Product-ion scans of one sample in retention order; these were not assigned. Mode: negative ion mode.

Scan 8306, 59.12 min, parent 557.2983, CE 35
strong (>30%): 513.4630 310.2106 197.1279 179.0773
medium (5-30%): 539.3437 521.2264 519.3781 512.6524 511.5651 495.4356 493.2122 461.0992 441.3021 392.4169 376.2523 358.2223 347.8217 332.4122 330.3496 292.2710 263.0187 240.8908 180.0635 163.9465
weak (<5%): 522.5067 453.4164 293.3204 232.0703

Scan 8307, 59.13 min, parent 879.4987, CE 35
strong (>30%): 749.5176 748.4275
medium (5-30%): 705.5162 704.4550 670.5333 669.3743 619.4650 618.4805 538.4672 522.3861 521.3531 493.4014 492.3814
weak (<5%): 844.4455 835.5646 730.4382 665.5472 570.4329 536.3481 535.5026 471.2833

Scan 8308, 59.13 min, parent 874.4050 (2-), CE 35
strong (>30%): 731.9964 722.9919 716.9199
medium (5-30%): 1464.6028 1072.5070 1060.6440 992.4391 935.5852 741.1756 530.0319 528.1665
weak (<5%): 1465.8496 1061.6781 1003.6909 993.6827 856.5876 745.6205 726.2151 714.2884 695.8229 664.0258 498.4173 471.1974 441.2549 373.2402

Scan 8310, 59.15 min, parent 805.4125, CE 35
strong (>30%): 692.4556 691.4387 674.4208 673.4328
medium (5-30%): 690.4457 672.4123 474.3905 473.4058 464.3468 447.2977 446.2089
weak (<5%): 763.4675 762.4857 656.5858 648.4770 647.4851 593.4850 592.5757 506.3859 505.3057 475.4254 465.3799 463.3858 405.3409 404.3078 358.2469

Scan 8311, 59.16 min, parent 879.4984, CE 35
strong (>30%): 748.4457
medium (5-30%): 730.5681 704.5192 669.4923 618.4956 538.4500 522.4091 521.3564 492.5005
weak (<5%): 843.2950 749.4346 665.6202 570.3792 535.4042 520.4377 503.3436 471.3342

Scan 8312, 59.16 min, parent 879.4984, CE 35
strong (>30%): 749.4434 748.4468
medium (5-30%): 705.5611 704.4881 670.5876 669.4538 618.4451 538.5062 522.4414 521.3472 493.4243 492.4141
weak (<5%): 730.4761 666.5511 665.5570 619.5552 570.2191 539.4433 536.5942 535.4019 471.3668 308.0020

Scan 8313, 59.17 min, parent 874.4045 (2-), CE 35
strong (>30%): 731.9515 717.0424
medium (5-30%): 1464.5719 1060.3361 993.4802 992.5219 935.5105 741.1489 722.8757 529.9540 498.2816 441.2910
weak (<5%): 1465.6305 1072.4775 856.8277 850.7872 723.5230 672.8588 669.8304 565.0814 536.0281 528.2123 373.1299 266.4062

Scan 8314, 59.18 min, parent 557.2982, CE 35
strong (>30%): 513.4827 348.2231 197.0327 179.1310 164.1008
medium (5-30%): 539.0356 525.0849 521.4105 520.2742 519.3597 495.2288 482.9482 441.6859 409.2400 391.3965 376.3019 332.2199 310.1322 292.2814 263.0995 257.0840 249.2331
weak (<5%): 514.6249 511.2164 425.2484 358.7868 214.8407 180.0761

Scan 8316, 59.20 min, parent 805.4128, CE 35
strong (>30%): 690.3973 672.4155
medium (5-30%): 646.5520 591.4394 505.3362 473.4684 464.3193 446.1901
weak (<5%): 600.4875 463.2985 404.4044 358.2389 340.2985

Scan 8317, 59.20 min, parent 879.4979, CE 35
strong (>30%): 748.4061
medium (5-30%): 704.5117 669.4993 618.4550 538.4215 521.3840 492.3915 471.4245
weak (<5%): 749.5247 730.5036 665.4761 664.5959 570.4225 535.4944 522.5112 503.4297

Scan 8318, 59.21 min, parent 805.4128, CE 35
strong (>30%): 692.4847 691.4104 673.4752
medium (5-30%): 690.5100 674.5288 672.4246 647.4136 592.4993 474.3151 473.3259 465.4195 464.4247 447.3244 446.1967
weak (<5%): 762.4615 506.2962 505.1468 475.4940 463.2827 448.3222 405.2550 404.2916 340.3068

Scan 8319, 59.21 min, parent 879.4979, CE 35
strong (>30%): 749.4447 748.3987
medium (5-30%): 705.4824 704.4914 670.5760 669.5104 618.4219 538.4856 522.3900 521.3976 492.4583
weak (<5%): 730.4902 666.4296 665.3773 619.5552 570.4860 539.5040 536.4559 503.3460 493.4323 471.4330

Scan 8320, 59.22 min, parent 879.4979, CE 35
strong (>30%): 750.4997 749.4760
medium (5-30%): 748.6210 706.5786 705.5258 704.6443 670.5410 619.4210 618.5012 539.4185 538.4514 522.5099 521.4362 493.5291 492.4156
weak (<5%): 836.5964 769.4965 731.4537 671.6790 669.4363 666.4740 665.4759 620.5231 571.3508 536.4323 523.4702 494.5040 472.5292

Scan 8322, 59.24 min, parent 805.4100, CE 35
strong (>30%): 690.3830 672.4599
medium (5-30%): 646.3883 591.3866 473.4708 464.3822 463.3593 446.1871
weak (<5%): 761.4239 505.3159 404.3644 358.3174 340.2989

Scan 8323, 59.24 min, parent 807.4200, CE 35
strong (>30%): 692.5323 691.4589 674.4103 673.4478
medium (5-30%): 690.6231 672.5972 647.4081 474.3939 473.4510 465.4209 464.3934 447.1148
weak (<5%): 762.4539 646.4055 592.4495 506.3890 475.4822 446.1797

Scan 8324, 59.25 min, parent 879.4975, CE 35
strong (>30%): 749.4642
medium (5-30%): 750.4830 748.4105 706.4568 705.5283 704.6705 670.5518 619.4850 539.4659 522.4095 521.3047 493.4666 492.3549
weak (<5%): 836.5144 731.4797 671.4865 669.4995 666.5004 620.4527 618.4694 538.4313 537.4055 536.4100 523.3652 472.3655 471.3703

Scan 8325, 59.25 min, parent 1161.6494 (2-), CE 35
strong (>30%): 1569.8353 1141.3394 1140.5964 999.2559 998.5499 990.2131
medium (5-30%): 1980.6160 1884.8258 1883.8148 1587.9796 1570.9301 1554.2230 1541.8998 1540.6772 1458.7311 1426.7399 1153.2386 1103.1423 1094.8629 1092.9764 1052.4282 941.3850 876.6847 740.6501 735.4763 721.7651 683.5415 439.3433

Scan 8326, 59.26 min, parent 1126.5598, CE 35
strong (>30%): 1117.5012 1108.7119 1105.8586 1103.7158 1037.6761 987.9840 865.2562 741.6041 683.7605 635.9811
medium (5-30%): 1105.0461 1096.2639 1038.5171 1029.5648 995.6785 954.7175 841.4464 829.4894 751.8315 731.8574 663.4299 568.2220

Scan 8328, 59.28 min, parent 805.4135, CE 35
strong (>30%): 690.4305 672.4274
medium (5-30%): 646.5110 505.3994 473.3472 464.4137 463.3270 446.2010
weak (<5%): 600.4467 591.4260 404.3395 358.4068 340.2046

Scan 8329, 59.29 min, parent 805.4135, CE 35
strong (>30%): 691.4868 690.3759 673.4135 672.4620
medium (5-30%): 646.4706 505.3438 473.4402 464.3870 463.3306 446.2000
weak (<5%): 761.4593 647.4611 591.5375 474.4681 447.2449 404.3609 358.3179 340.3090

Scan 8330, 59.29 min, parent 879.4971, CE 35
strong (>30%): 749.4692
medium (5-30%): 750.4247 748.6359 706.5151 705.4865 670.5289 619.4754 539.4485 523.3622 522.4037 521.3882 493.4229 492.4630
weak (<5%): 836.4875 731.5418 704.4166 671.5245 669.5544 666.4184 620.5126 618.4892 571.4590 538.4569 494.4438 472.4164 471.3881

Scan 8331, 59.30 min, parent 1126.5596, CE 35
strong (>30%): 1117.3591 1105.2598 1096.1163 1090.1389 1082.7419 995.4469 954.1665 906.5966 849.6504 683.6188
medium (5-30%): 1050.8928 1044.3909 997.8228 963.8511 936.6597 907.2493 832.2821 829.4979 785.7484 774.5194 752.1289 732.1111 605.4163 555.3959 429.0507
weak (<5%): 812.2434

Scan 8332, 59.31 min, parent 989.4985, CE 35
strong (>30%): 860.4723
medium (5-30%): 971.5583 945.7217 745.5013
weak (<5%): 927.6058 501.3307 415.3897 348.2542

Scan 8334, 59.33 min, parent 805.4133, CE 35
strong (>30%): 691.4293 690.4380 673.5094 672.4071
medium (5-30%): 646.4212 505.3167 473.3791 464.3547 463.3250 446.2559
weak (<5%): 647.4918 591.4420 474.3839 447.3384 404.1380 358.2630 340.1745

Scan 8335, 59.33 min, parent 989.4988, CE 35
strong (>30%): 860.5759
medium (5-30%): 971.4803 745.5110
weak (<5%): 945.5703 927.6575 528.5372 501.3686 348.2552

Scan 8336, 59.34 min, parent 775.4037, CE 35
strong (>30%): 660.4813 473.3844
medium (5-30%): 642.4763 618.2133 616.6201 600.5200 505.3592 434.3051 433.4062 416.1558 358.3284 244.1495
weak (<5%): 625.6370 521.0526 406.0964 388.2385 309.8596

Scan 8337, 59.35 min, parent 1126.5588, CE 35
strong (>30%): 1117.5226 1103.9734 1038.3208 997.6055 963.1663 953.8334 939.2817 882.3513
medium (5-30%): 1108.9083 1104.7756 1092.7224 1088.5439 1073.8738 1049.9819 1041.7643 1009.5446 987.2266 941.3944 878.4839 832.2036 829.5088 752.5152 741.0814 711.7064 683.4840 636.4688 600.4844 439.3023

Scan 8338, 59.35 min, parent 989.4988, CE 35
strong (>30%): 861.5042 860.4987
medium (5-30%): 972.4696 971.4359 746.5447 745.4520
weak (<5%): 946.6113 945.5338 927.4476 528.4219 501.2465 487.4701 415.3560 348.3866

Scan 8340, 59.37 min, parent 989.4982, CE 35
strong (>30%): 860.5570
medium (5-30%): 971.4849 945.6174 745.5022
weak (<5%): 927.4471 528.4491 501.2056 430.3088

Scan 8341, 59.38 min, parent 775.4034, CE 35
strong (>30%): 660.4647 473.4502
medium (5-30%): 642.3788 616.4518 600.4272 505.2757 434.2912 433.3002 416.0689 244.1101
weak (<5%): 731.5117 618.5020 598.5339 406.2932 358.2429 310.1100 243.1925

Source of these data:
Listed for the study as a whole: food metagenome, blank sample
MS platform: LTQ-FT (Thermo Fisher Scientific)
Sample: food: Cheese (Parmesan); organism: food metagenome
Title: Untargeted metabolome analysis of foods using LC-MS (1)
